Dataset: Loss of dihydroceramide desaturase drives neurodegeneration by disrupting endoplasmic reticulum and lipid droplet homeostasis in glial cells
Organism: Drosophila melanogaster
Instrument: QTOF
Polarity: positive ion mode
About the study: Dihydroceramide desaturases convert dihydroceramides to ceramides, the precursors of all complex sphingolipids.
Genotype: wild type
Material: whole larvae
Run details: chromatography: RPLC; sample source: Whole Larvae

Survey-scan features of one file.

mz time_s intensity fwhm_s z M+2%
1089.639 678 1.6e3 7 2 -
236.903 678 1.5e3 41 - -
527.404 679 3.2e3 6 - -
655.205 679 3.1e3 5 1 37
1036.771 679 1.4e3 7 1 -
264.899 679 1.7e3 115 - -
649.123 680 1.8e3 6 1 62
701.619 680 1.4e3 6 1 -
635.490 682 1.9e3 31 - -
239.225 682 7.2e3 145 - -
288.915 682 1.4e3 6 - -
992.746 683 1.6e3 6 1 -
355.242 684 1.9e3 76 - -
505.390 684 2.8e3 7 2 -
266.244 686 1.7e3 33 - -
127.073 687 1.9e3 39 - -
369.428 688 1.6e3 84 - -
458.420 689 4.8e3 7 1 -
483.378 690 1.6e3 8 - -
241.222 691 2.9e3 103 - -
948.718 691 1.6e3 8 1 -
368.425 692 4.4e3 127 - -
369.257 696 2.1e3 77 - -
461.364 697 1.4e3 6 - -
904.693 698 2.1e3 7 1 -
585.428 698 1.8e3 7 1 -
492.405 698 4.5e3 7 1 -
391.285 699 6.1e3 7 1 -
242.918 699 4.5e3 130 - -
413.267 699 4.1e3 8 1 -
149.023 699 2.9e3 7 - -
478.389 699 2.4e3 7 1 -
429.240 699 2.1e3 7 1 -
664.510 701 2.0e3 24 - -
123.090 701 2.1e3 121 - -
636.460 704 2.9e3 7 1 -
606.413 705 2.1e3 7 - -
860.666 705 1.9e3 7 1 -
665.013 705 1.6e3 28 2 -
453.229 708 1.8e3 54 - -
225.209 710 3.7e3 103 - -
545.399 711 1.7e3 6 - -
568.383 711 1.4e3 7 - -
567.380 713 3.6e3 6 - -
816.640 713 2.0e3 7 1 -
439.213 713 1.6e3 55 - -
901.520 713 1.4e3 6 1 -
160.181 713 2.5e3 108 - -
371.316 713 2.1e3 7 - -
393.298 714 2.3e3 8 - -
694.033 714 1.7e3 23 - -
93.037 714 2.1e3 7 - -
111.091 721 2.0e3 31 - -
772.614 721 1.6e3 7 1 -
971.564 722 4.5e3 6 1 28
950.635 722 3.5e3 6 1 22
606.413 722 2.3e3 10 1 -
693.532 722 2.1e3 26 - -
696.457 722 1.6e3 7 - -
955.589 723 2.7e3 6 1 -
493.424 723 2.5e3 7 - -
458.420 723 2.4e3 7 1 -
360.363 726 2.0e3 166 - -
1095.649 727 3.0e3 14 - -
1094.646 727 6.9e3 13 2 -
876.320 727 1.8e3 10 - -
1095.398 728 4.9e3 14 - -
1095.900 728 1.5e3 14 - -
875.918 729 1.7e3 13 - -
876.119 730 2.4e3 12 - -
1094.395 730 2.5e3 15 - -
700.491 731 2.4e3 7 - -
876.521 731 1.3e3 16 - -
1094.897 731 9.1e3 12 - -
728.588 731 1.6e3 7 - -
662.476 732 2.9e3 10 1 -
568.428 733 9.7e3 8 1 -
538.144 735 1.7e3 6 - -
632.429 735 2.1e3 6 - -
780.480 737 1.9e3 6 1 -
519.441 737 1.8e3 8 - -
696.457 739 2.7e3 6 - -
873.488 739 2.2e3 6 1 -
540.427 741 3.4e3 7 1 -
723.054 741 1.6e3 15 - -
694.400 743 6.4e3 6 1 -
665.348 744 9.2e3 6 1 10
456.347 745 1.3e3 54 - -
551.424 746 5.3e3 8 1 -
662.475 749 6.5e3 8 1 -
752.075 751 1.5e3 16 - -
226.952 751 1.5e3 26 - -
632.428 752 3.7e3 6 1 -
700.491 753 5.0e3 7 1 -
751.573 753 1.8e3 17 - -
805.486 754 1.7e3 7 1 -
822.512 754 1.9e3 7 1 -
827.467 754 1.6e3 7 1 -
545.456 755 2.5e3 6 1 -
726.508 758 3.4e3 7 1 -
672.457 759 6.4e3 6 1 -
899.504 763 2.3e3 7 - -
146.165 763 1.9e3 64 - -
784.426 766 1.5e3 7 2 -
632.428 767 3.4e3 7 1 -
783.924 768 1.4e3 8 - -
109.075 768 1.3e3 33 - -
780.595 769 1.6e3 14 2 -
152.107 769 1.4e3 121 - -
848.528 770 8.8e3 6 1 18
571.472 770 8.7e3 6 1 10
853.483 770 6.0e3 6 1 16
688.492 770 2.8e3 14 - -
831.501 771 5.5e3 6 1 22
875.465 771 2.5e3 8 1 -
726.507 772 6.1e3 7 1 -
675.676 773 5.9e3 5 1 -
360.324 773 2.4e3 8 - -
321.315 773 1.5e3 7 - -
230.248 774 1.5e3 20 - -
605.466 774 2.9e3 6 1 -
240.229 776 1.5e3 28 - -
766.460 776 1.9e3 7 1 -
714.447 776 1.6e3 6 1 -
874.436 777 1.5e3 9 - -
756.479 779 1.5e3 6 1 -
752.522 785 1.3e3 8 - -
729.224 786 2.2e3 6 1 75
630.410 788 2.2e3 6 1 -
454.425 789 1.3e3 8 - -
476.407 790 2.1e3 6 - -
288.919 790 1.9e3 113 - -
317.241 791 3.6e3 201 - -
688.491 791 3.0e3 9 1 -
664.492 792 5.2e3 8 1 13
874.543 792 4.2e3 6 1 18
857.517 792 2.3e3 5 1 -
879.498 793 2.5e3 6 1 -
597.488 793 1.9e3 7 1 -
934.640 794 7.9e3 5 1 25
961.650 794 1.6e3 5 - -
939.595 794 5.2e3 6 1 28
975.667 794 1.6e3 6 1 -
1018.733 794 1.3e3 6 1 -
500.406 795 1.4e3 5 - -
781.485 796 5.8e3 6 - -
803.468 796 8.3e3 6 1 -
798.513 797 4.7e3 6 1 14
825.449 797 2.8e3 7 1 -
726.521 797 2.1e3 5 - -
714.506 798 3.6e3 18 - -
139.123 798 3.2e3 140 - -
642.436 798 2.8e3 6 1 -
684.463 798 1.6e3 6 1 -
760.513 799 2.5e3 8 1 -
571.470 799 2.0e3 6 1 -
782.492 801 4.5e3 10 1 14
896.417 801 1.5e3 8 1 -
766.461 801 3.5e3 7 1 -
760.559 801 2.3e3 5 1 -
834.447 801 1.9e3 7 1 -
711.482 801 1.4e3 4 2 -
714.447 802 6.7e3 5 1 22
740.463 802 4.1e3 7 1 22
734.545 802 2.7e3 5 1 -
792.476 802 2.3e3 7 1 -
783.450 802 2.2e3 6 1 -
756.431 802 1.3e3 7 1 -
874.436 802 2.1e3 7 1 -
778.538 804 2.7e3 6 1 -
442.302 806 1.9e3 74 - -
707.469 806 1.7e3 7 - -
457.272 806 3.1e3 35 - -
441.298 807 6.1e3 80 - -
706.465 807 3.9e3 7 - -
136.112 807 2.1e3 111 - -
715.509 807 1.8e3 16 - -
477.359 808 3.1e3 8 - -
493.340 809 1.7e3 5 - -
463.353 810 1.6e3 39 - -
691.510 810 2.9e3 9 1 -
1049.409 810 1.4e3 7 - -
520.436 811 4.1e3 76 - -
686.473 811 1.9e3 7 1 -
908.621 811 1.6e3 7 - -
419.316 811 8.1e3 69 - -
851.465 811 6.8e3 7 1 17
506.420 811 3.6e3 60 1 -
1005.444 811 1.6e3 7 1 -
167.154 811 1.4e3 153 - -
845.453 812 2.6e3 8 1 21
1027.428 812 1.8e3 6 1 -
919.451 813 1.5e3 13 1 -
740.521 813 7.3e3 7 1 15
142.118 813 1.5e3 8 - -
512.467 814 1.4e3 8 - -
420.320 814 2.8e3 57 - -
149.023 814 1.9e3 35 - -
861.467 814 1.7e3 7 - -
678.409 815 1.4e3 16 - -
